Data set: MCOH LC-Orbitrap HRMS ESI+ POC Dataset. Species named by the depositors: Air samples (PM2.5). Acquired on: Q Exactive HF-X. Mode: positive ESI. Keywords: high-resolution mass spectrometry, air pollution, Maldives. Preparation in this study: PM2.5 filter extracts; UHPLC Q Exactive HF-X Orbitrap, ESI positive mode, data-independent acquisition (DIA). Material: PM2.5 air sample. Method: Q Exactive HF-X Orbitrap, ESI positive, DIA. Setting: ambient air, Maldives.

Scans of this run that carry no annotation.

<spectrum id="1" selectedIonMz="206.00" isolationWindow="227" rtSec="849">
<MZ>55.055 65.039 75.025 91.060 95.034 95.054 100.116 113.040 115.054 123.024 123.035 124.028 149.024 197.060</MZ>
<h>11 7 21 8 7 6 39 17 16 100 23 7 14 13</h>
</spectrum>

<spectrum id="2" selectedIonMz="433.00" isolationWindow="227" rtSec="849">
<MZ>55.055 67.054 81.077 82.073 83.093 91.060 98.988 100.079 100.116 111.044 115.054 182.154 210.149 383.128</MZ>
<h>100 13 11 13 29 23 26 11 81 14 15 17 22 16</h>
</spectrum>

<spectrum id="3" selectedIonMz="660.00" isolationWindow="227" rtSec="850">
<MZ>55.055 83.093 100.079 100.116 101.118 111.044 128.071 139.087 140.071 182.154 183.158 209.165 210.149 226.192</MZ>
<h>13 15 6 100 6 12 12 7 6 48 6 20 32 6</h>
</spectrum>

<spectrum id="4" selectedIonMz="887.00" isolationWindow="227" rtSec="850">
<MZ>81.077 86.103 89.066 91.060 95.090 107.087 109.101 121.102 128.954 155.071 164.921 210.149 357.148 358.151</MZ>
<h>21 16 21 16 25 15 18 15 45 17 58 17 100 18</h>
</spectrum>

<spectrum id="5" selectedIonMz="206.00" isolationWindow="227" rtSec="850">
<MZ>51.023 55.055 65.039 75.025 83.093 91.060 95.054 100.116 113.040 115.054 123.024 123.035 149.023 197.060</MZ>
<h>10 21 12 28 11 16 12 79 22 21 100 28 23 14</h>
</spectrum>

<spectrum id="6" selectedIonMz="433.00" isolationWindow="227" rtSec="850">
<MZ>55.055 67.054 81.077 82.073 83.093 91.060 98.988 100.116 115.054 128.062 141.070 182.154 210.149 383.128</MZ>
<h>100 13 14 13 30 23 28 82 24 15 14 16 21 29</h>
</spectrum>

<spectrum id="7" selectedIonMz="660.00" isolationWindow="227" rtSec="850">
<MZ>55.055 83.093 100.079 100.116 101.118 111.044 128.071 139.087 140.071 182.154 183.158 209.165 210.149 226.192</MZ>
<h>13 16 6 100 7 13 13 8 6 49 6 21 32 6</h>
</spectrum>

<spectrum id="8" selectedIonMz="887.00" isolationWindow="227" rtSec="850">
<MZ>81.077 86.103 89.066 91.060 95.090 105.071 107.087 109.101 128.954 155.071 164.921 210.149 357.148 358.151</MZ>
<h>23 17 26 19 29 17 16 19 55 17 67 19 100 20</h>
</spectrum>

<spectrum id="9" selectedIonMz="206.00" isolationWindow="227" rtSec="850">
<MZ>55.055 65.039 75.025 81.077 83.093 91.059 95.054 95.090 98.988 100.116 115.054 123.024 123.035 149.023</MZ>
<h>26 18 16 13 15 19 14 13 12 100 17 67 16 29</h>
</spectrum>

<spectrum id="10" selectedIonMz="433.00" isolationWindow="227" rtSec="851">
<MZ>55.055 83.093 91.060 98.988 100.116 111.044 115.054 128.062 141.070 182.154 197.060 210.149 213.055 383.128</MZ>
<h>100 30 22 32 82 16 33 19 16 18 21 24 17 44</h>
</spectrum>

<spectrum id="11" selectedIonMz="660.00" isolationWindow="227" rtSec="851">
<MZ>55.055 83.093 100.079 100.116 101.118 111.044 128.071 139.087 140.071 182.154 183.158 209.165 210.149 226.192</MZ>
<h>13 16 6 100 6 13 12 7 7 49 5 21 33 6</h>
</spectrum>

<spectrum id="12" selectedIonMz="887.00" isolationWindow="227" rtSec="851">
<MZ>81.077 86.103 89.066 91.060 95.090 107.087 109.101 121.101 128.954 164.921 210.149 357.148 358.151 405.110</MZ>
<h>25 19 32 19 31 19 23 19 70 76 20 100 19 28</h>
</spectrum>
